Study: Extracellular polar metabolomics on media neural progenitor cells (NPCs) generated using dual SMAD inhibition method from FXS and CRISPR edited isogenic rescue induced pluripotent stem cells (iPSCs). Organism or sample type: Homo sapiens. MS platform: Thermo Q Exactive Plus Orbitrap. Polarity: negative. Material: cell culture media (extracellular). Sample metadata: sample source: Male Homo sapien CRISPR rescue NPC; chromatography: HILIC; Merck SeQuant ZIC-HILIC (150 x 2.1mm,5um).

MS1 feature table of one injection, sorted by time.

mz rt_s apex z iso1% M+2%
203.088 749 9.8e4 - - -
145.103 749 8.1e4 - - -
219.066 749 8.0e4 - - -
265.057 749 6.3e4 - - -
232.936 749 6.2e4 - - -
94.992 751 4.8e5 - - -
172.949 751 1.5e5 - - -
146.094 751 1.1e5 - - -
158.035 751 9.2e4 - - -
185.046 751 6.5e4 - - -
255.040 751 8.2e4 - - -
133.051 752 4.3e5 - - -
313.186 752 3.4e5 1 13 -
94.003 752 1.6e5 - - -
379.031 752 1.5e5 1 18 -
178.061 752 1.3e5 - - -
147.030 752 1.0e5 - - -
132.019 752 9.2e4 - - -
172.051 752 8.5e4 - - -
158.071 752 8.1e4 - - -
153.030 752 7.1e4 - - -
137.046 752 7.0e4 - - -
170.046 752 7.0e4 - - -
142.040 752 6.5e4 - - -
218.068 752 6.3e4 - - -
84.019 752 6.3e4 - - -
104.024 752 6.1e4 - - -
97.003 752 5.5e4 - - -
126.055 754 4.6e5 - - -
397.041 754 1.9e5 1 19 11
132.037 754 6.7e4 - - -
133.050 755 4.0e5 - - -
185.090 755 1.4e5 - - -
137.071 755 6.1e4 - - -
94.984 758 7.2e4 - - -
76.003 758 6.3e4 - - -
102.026 758 5.5e4 - - -
94.992 762 5.3e5 - - -
94.976 762 1.4e5 - - -
232.937 762 7.0e4 - - -
172.951 764 1.3e5 - - -
134.972 764 7.5e4 - - -
133.051 765 4.0e5 - - -
89.013 765 8.5e4 - - -
74.989 765 5.8e4 - - -
176.082 765 5.6e4 - - -
147.030 767 9.2e4 - - -
232.936 768 6.7e4 - - -
135.011 768 6.4e4 - - -
237.091 769 4.9e5 - - -
377.086 769 6.5e4 - - -
411.057 769 5.9e4 - - -
341.192 771 1.1e5 1 12 -
134.017 771 7.7e4 - - -
234.928 771 7.3e4 - - -
177.041 771 6.8e4 - - -
217.072 771 6.4e4 - - -
92.974 774 6.0e4 - - -
137.060 774 5.7e4 - - -
193.090 775 1.2e5 - - -
132.029 775 5.8e4 - - -
150.041 777 6.0e4 - - -
94.992 778 5.9e5 - - -
133.050 778 3.7e5 - - -
154.061 778 1.8e5 - - -
173.030 778 6.2e4 - - -
182.046 778 5.8e4 - - -
559.275 779 6.3e4 - - -
132.085 780 2.9e5 - - -
347.070 780 1.9e5 - - -
163.049 780 5.4e4 - - -
695.440 781 1.3e5 - - -
347.216 781 3.0e5 1 13 -
565.294 781 1.1e5 - - -
384.192 781 6.7e4 - - -
521.328 783 4.4e5 1 22 4
156.077 784 5.5e5 - - -
174.101 784 2.8e5 - - -
94.976 784 1.6e5 - - -
173.096 784 1.3e5 - - -
173.094 784 5.9e4 - - -
98.035 786 8.5e4 - - -
76.003 786 7.8e4 - - -
293.063 786 7.6e4 - - -
104.024 786 6.9e4 - - -
115.050 786 6.9e4 - - -
172.051 786 6.6e4 - - -
136.014 786 6.0e4 - - -
84.019 786 5.8e4 - - -
485.027 786 8.5e4 - - -
133.051 787 3.6e5 - - -
178.058 787 1.7e5 - - -
165.077 787 8.6e4 - - -
165.040 787 7.5e4 - - -
191.093 787 7.3e4 - - -
137.046 787 6.8e4 - - -
126.019 787 6.5e4 - - -
109.003 787 6.0e4 - - -
220.083 787 5.7e4 - - -
79.029 787 5.7e4 - - -
162.022 787 5.6e4 - - -
391.180 787 7.1e4 - - -
543.295 787 6.4e4 - - -
195.086 788 3.7e5 - - -
94.976 788 1.5e5 - - -
229.062 788 1.1e5 - - -
156.951 788 1.0e5 - - -
110.071 788 9.6e4 - - -
213.084 788 7.5e4 - - -
132.029 788 5.5e4 - - -
169.051 790 8.0e4 - - -
142.040 790 7.3e4 - - -
148.014 790 6.1e4 - - -
173.097 791 8.6e4 - - -
343.064 791 6.8e4 1 14 -
188.093 791 6.0e4 - - -
192.078 791 5.5e4 - - -
133.051 793 4.2e5 - - -
147.030 793 1.2e5 - - -
211.073 793 8.7e4 - - -
94.040 793 7.3e4 - - -
190.061 793 7.0e4 - - -
213.078 793 6.9e4 - - -
185.046 793 6.4e4 - - -
111.044 793 6.2e4 - - -
122.071 793 5.6e4 - - -
94.003 794 1.7e5 - - -
172.965 794 1.5e5 - - -
94.976 794 1.5e5 - - -
132.019 794 9.8e4 - - -
205.072 794 8.7e4 - - -
118.003 794 6.6e4 - - -
180.077 794 6.6e4 - - -
126.030 794 6.4e4 - - -
115.014 794 6.2e4 - - -
218.068 794 6.0e4 - - -
173.961 794 5.8e4 - - -
95.012 796 8.7e4 - - -
235.078 796 7.8e4 - - -
94.992 797 6.2e5 - - -
172.950 798 1.5e5 - - -
272.883 798 1.2e5 - - -
117.927 798 8.2e4 - - -
366.053 798 7.4e4 - - -
306.077 798 6.7e4 1 9 -
93.000 798 5.8e4 - - -
195.905 800 1.3e5 - - -
94.970 800 6.8e4 - - -
103.998 800 5.5e4 - - -
192.911 803 5.5e4 - - -
133.051 804 3.7e5 - - -
172.950 806 1.6e5 - - -
92.974 809 6.7e4 - - -
178.061 809 5.9e4 - - -
133.051 810 4.3e5 - - -
182.046 810 7.9e4 - - -
91.039 810 6.1e4 - - -
94.986 810 5.7e4 - - -
141.029 810 5.6e4 - - -
149.054 811 5.9e4 - - -
114.932 813 1.7e5 - - -
135.067 814 1.1e5 - - -
177.041 814 8.7e4 - - -
76.003 814 8.6e4 - - -
117.045 814 6.9e4 - - -
93.045 814 6.8e4 - - -
97.003 814 6.7e4 - - -
106.980 814 6.2e4 - - -
124.006 816 6.8e4 - - -
84.019 816 6.0e4 - - -
165.066 817 7.7e4 - - -
94.992 819 6.7e5 - - -
133.050 819 4.9e5 - - -
158.071 819 1.1e5 - - -
155.035 819 8.5e4 - - -
176.082 819 7.7e4 - - -
170.046 819 6.8e4 - - -
223.073 819 6.8e4 - - -
269.116 819 6.4e4 - - -
172.964 820 1.1e5 - - -
132.037 820 6.7e4 - - -
154.050 823 5.8e4 - - -
111.044 823 5.7e4 - - -
133.051 827 3.8e5 - - -
199.073 827 9.3e4 - - -
134.959 827 6.2e4 - - -
118.003 827 5.8e4 - - -
287.912 829 6.2e4 - - -
153.055 829 6.0e4 - - -
184.937 829 5.4e4 - - -
95.012 832 8.9e4 - - -
135.011 832 7.4e4 - - -
156.056 833 1.3e5 - - -
155.045 833 8.0e4 - - -
137.071 833 6.5e4 - - -
115.029 833 6.0e4 - - -
133.051 835 4.8e5 1 8 -
89.013 835 1.1e5 - - -
205.072 835 1.1e5 - - -
165.077 835 9.7e4 - - -
191.093 835 9.2e4 - - -
96.055 835 9.0e4 - - -
151.061 835 9.0e4 - - -
204.088 835 8.8e4 - - -
155.035 835 8.5e4 - - -
211.073 835 8.4e4 - - -
153.030 835 7.1e4 - - -
190.061 835 7.1e4 - - -
212.057 835 6.9e4 - - -
149.054 835 6.6e4 - - -
162.959 835 6.5e4 - - -
97.003 835 6.5e4 - - -
215.093 835 6.4e4 - - -
122.071 835 5.9e4 - - -
108.032 835 5.6e4 - - -
132.019 836 1.2e5 - - -
203.093 836 1.0e5 - - -
135.019 836 1.0e5 - - -
142.040 836 9.5e4 - - -
165.041 836 7.6e4 - - -
182.046 836 6.9e4 - - -
218.068 836 6.7e4 - - -
170.046 836 6.7e4 - - -
115.014 836 6.0e4 - - -
188.093 836 5.8e4 - - -
117.045 836 5.7e4 - - -
220.083 836 5.5e4 - - -
94.975 840 1.5e5 - - -
172.950 840 1.3e5 - - -
134.041 840 6.0e4 - - -
133.050 845 3.6e5 - - -
91.039 845 6.7e4 - - -
167.057 846 7.3e4 - - -
118.003 846 6.9e4 - - -
176.082 846 6.0e4 - - -
234.914 848 5.5e4 - - -
94.976 849 1.4e5 - - -
154.050 849 5.5e4 - - -
133.051 851 5.1e5 - - -
215.057 851 6.3e4 - - -
251.105 851 5.7e4 - - -
94.976 852 1.7e5 - - -
95.012 852 7.9e4 - - -
192.077 852 6.6e4 - - -
170.046 853 8.5e4 - - -
157.030 853 6.0e4 - - -
168.041 853 6.0e4 - - -
84.019 856 6.5e4 - - -
106.980 856 6.2e4 - - -
172.949 859 1.2e5 - - -
76.003 861 7.2e4 - - -
133.051 862 3.9e5 - - -
286.912 862 3.3e5 - - -
172.965 862 1.2e5 - - -
209.934 862 6.9e4 - - -
137.071 862 5.5e4 - - -
172.951 865 1.4e5 - - -
174.946 866 1.5e5 - - -
184.937 866 8.2e4 - - -
152.071 866 5.4e4 - - -
288.909 868 1.6e5 - - -
162.959 868 5.8e4 - - -
100.003 871 9.1e4 - - -
84.019 871 8.7e4 - - -
94.039 871 6.5e4 - - -
133.051 874 4.1e5 - - -
190.062 874 6.3e4 - - -
163.050 874 5.5e4 - - -
172.965 878 9.9e4 - - -
153.055 881 5.9e4 - - -
102.027 881 5.6e4 - - -
227.105 882 6.2e4 - - -
170.081 882 6.1e4 - - -
227.068 882 5.9e4 - - -
150.055 882 5.8e4 - - -
211.073 884 1.1e5 - - -
126.019 884 8.5e4 - - -
151.061 884 8.5e4 - - -
115.029 884 8.0e4 - - -
132.038 884 6.2e4 - - -
189.041 884 5.9e4 - - -
192.078 884 5.7e4 - - -
74.992 885 1.8e5 - - -
94.003 885 1.8e5 - - -
152.001 885 8.6e4 - - -
168.041 885 6.7e4 - - -
115.014 885 6.6e4 - - -
94.040 885 5.9e4 - - -
137.071 885 5.5e4 - - -
106.980 885 5.4e4 - - -
95.009 888 6.2e4 - - -
84.019 890 9.4e4 - - -
126.030 890 7.6e4 - - -
137.939 891 2.9e5 - - -
312.899 891 1.6e5 - - -
364.890 891 8.1e4 - - -
172.947 891 5.5e4 - - -
109.941 892 7.1e4 - - -
193.090 892 5.5e4 - - -
133.051 894 6.8e5 - - -
203.093 894 1.1e5 - - -
185.046 894 1.1e5 - - -
158.071 894 1.0e5 - - -
170.046 894 1.0e5 - - -
162.030 894 1.0e5 - - -
188.093 894 1.0e5 - - -
191.093 894 9.8e4 - - -
199.073 894 9.7e4 - - -
217.073 894 9.7e4 - - -
176.082 894 8.6e4 - - -
212.057 894 8.4e4 - - -
180.077 894 8.4e4 - - -
215.093 894 7.9e4 - - -
192.077 894 7.8e4 - - -
224.094 894 7.6e4 - - -
115.029 894 7.6e4 - - -
207.088 894 7.6e4 - - -
122.071 894 6.8e4 - - -
158.054 894 6.7e4 - - -
218.104 894 6.2e4 - - -
174.041 894 5.6e4 - - -
181.051 894 5.5e4 - - -
74.992 897 1.7e5 - - -
175.953 898 7.1e4 - - -
184.937 898 6.5e4 - - -
137.071 898 6.4e4 - - -
220.083 898 6.1e4 - - -
78.973 898 5.7e4 - - -
172.070 898 5.5e4 - - -
133.051 900 5.7e5 - - -
144.019 901 5.8e4 - - -
172.949 904 1.1e5 - - -
98.035 904 1.0e5 - - -
167.057 904 9.1e4 - - -
141.029 904 6.6e4 - - -
153.066 904 6.6e4 - - -
168.041 904 6.2e4 - - -
163.050 904 5.7e4 - - -
72.008 904 5.5e4 - - -
172.965 906 9.0e4 - - -
104.024 906 6.7e4 - - -
180.066 907 5.6e4 - - -
133.051 908 5.5e5 - - -
94.982 908 1.5e5 - - -
76.003 908 9.0e4 - - -
215.057 908 6.0e4 - - -
142.040 910 1.1e5 - - -
164.071 910 7.7e4 - - -
137.060 910 6.4e4 - - -
105.935 911 8.2e4 - - -
94.976 913 1.4e5 - - -
152.001 913 9.2e4 - - -
133.051 914 5.4e5 - - -
132.019 914 1.4e5 - - -
119.060 914 1.2e5 - - -
204.088 914 1.1e5 - - -
151.061 914 1.1e5 - - -
190.062 914 9.4e4 - - -
172.964 914 8.6e4 - - -
141.029 914 8.4e4 - - -
126.019 914 8.2e4 - - -
149.054 914 8.2e4 - - -
97.003 914 8.1e4 - - -
153.066 914 7.2e4 - - -
79.029 914 7.2e4 - - -
117.045 914 7.0e4 - - -
188.093 914 6.7e4 - - -
221.067 914 6.3e4 - - -
180.041 914 5.8e4 - - -
172.965 920 9.1e4 - - -
144.019 920 8.3e4 - - -
122.043 920 7.8e4 - - -
181.051 920 6.3e4 - - -
258.100 920 6.3e4 - - -
132.038 920 6.1e4 - - -
231.089 920 6.0e4 - - -
162.959 923 6.0e4 - - -
184.937 923 5.7e4 - - -
156.066 923 5.6e4 - - -
154.050 923 5.5e4 - - -
135.067 924 1.2e5 - - -
79.029 924 9.0e4 - - -
115.050 924 8.9e4 - - -
163.051 924 6.7e4 - - -
123.038 924 6.3e4 - - -
93.045 924 6.0e4 - - -
134.041 924 5.6e4 - - -
94.976 926 1.4e5 - - -
152.071 926 5.8e4 - - -
172.949 927 1.0e5 - - -
133.051 929 5.2e5 - - -
98.035 929 9.7e4 - - -
97.003 929 9.5e4 - - -
84.019 929 9.5e4 - - -
218.068 929 8.7e4 - - -
76.003 929 8.6e4 - - -
155.035 929 8.6e4 - - -
165.041 929 8.5e4 - - -
182.056 929 7.7e4 - - -
196.909 929 7.0e4 - - -
